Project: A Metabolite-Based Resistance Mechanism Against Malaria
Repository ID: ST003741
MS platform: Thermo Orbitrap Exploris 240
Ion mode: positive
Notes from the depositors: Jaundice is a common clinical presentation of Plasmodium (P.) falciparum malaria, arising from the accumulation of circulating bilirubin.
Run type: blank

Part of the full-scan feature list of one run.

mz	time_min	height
281.294	14.82	1.1e4
72.044	14.82	1.1e4
346.222	14.83	1.3e4
448.362	14.83	1.2e4
290.196	14.85	1.2e4
180.101	14.85	1.2e4
799.422	14.86	4.3e4
759.501	14.86	2.8e4
723.476	14.86	1.9e4
799.526	14.86	1.7e4
241.183	14.86	1.3e4
226.180	14.86	1.1e4
395.355	14.86	9.4e3
841.500	14.88	4.5e4
841.110	14.88	2.4e4
139.050	14.88	1.7e4
102.091	14.88	1.4e4
797.422	14.89	2.8e4
759.599	14.89	1.8e4
384.310	14.89	1.2e4
797.317	14.91	2.0e4
892.997	14.91	1.6e4
798.944	14.91	1.5e4
169.097	14.91	1.4e4
257.178	14.91	1.3e4
177.113	14.91	1.2e4
133.086	14.91	1.1e4
324.237	14.91	1.0e4
483.407	14.92	1.2e4
185.184	14.94	1.4e4
62.060	14.94	1.1e4
757.400	14.96	2.8e4
759.550	14.96	2.1e4
759.251	14.96	1.8e4
101.115	14.96	1.1e4
168.016	14.97	2.8e4
846.659	14.97	1.5e4
799.263	14.99	5.6e4
844.216	14.99	1.7e4
890.940	15.00	5.1e4
841.721	15.00	2.9e4
845.773	15.00	2.0e4
799.210	15.00	1.9e4
140.126	15.00	1.2e4
841.444	15.02	4.5e4
759.351	15.02	2.6e4
840.999	15.02	2.5e4
152.070	15.02	1.6e4
842.611	15.02	1.5e4
202.180	15.02	1.5e4
293.195	15.02	1.3e4
360.874	15.02	1.2e4
222.112	15.02	1.2e4
799.528	15.03	3.7e4
890.528	15.05	2.5e4
98.096	15.05	1.4e4
257.178	15.05	1.3e4
800.048	15.05	1.2e4
185.128	15.05	1.0e4
893.410	15.06	1.7e4
89.079	15.06	1.4e4
759.400	15.08	3.1e4
799.474	15.08	3.0e4
841.055	15.08	2.7e4
798.209	15.08	1.9e4
139.050	15.08	1.6e4
448.362	15.08	1.1e4
891.059	15.09	2.6e4
801.365	15.09	1.2e4
285.210	15.09	1.1e4
281.295	15.09	1.1e4
857.567	15.11	2.6e4
890.999	15.11	2.0e4
139.049	15.11	1.7e4
155.106	15.11	1.6e4
124.075	15.11	1.0e4
841.165	15.12	8.0e4
757.251	15.12	3.5e4
891.117	15.12	2.5e4
796.840	15.12	2.0e4
850.437	15.12	1.3e4
439.381	15.12	1.2e4
890.764	15.14	4.4e4
857.367	15.14	1.4e4
179.117	15.14	1.1e4
843.833	15.15	1.9e4
799.945	15.15	1.9e4
224.128	15.15	1.6e4
306.892	15.15	1.5e4
843.889	15.17	3.9e4
799.000	15.17	2.1e4
798.367	15.17	2.0e4
842.941	15.17	1.4e4
707.490	15.17	1.2e4
757.199	15.18	3.7e4
844.440	15.18	2.1e4
890.469	15.18	1.8e4
796.156	15.18	1.7e4
198.148	15.18	1.2e4
896.289	15.18	1.2e4
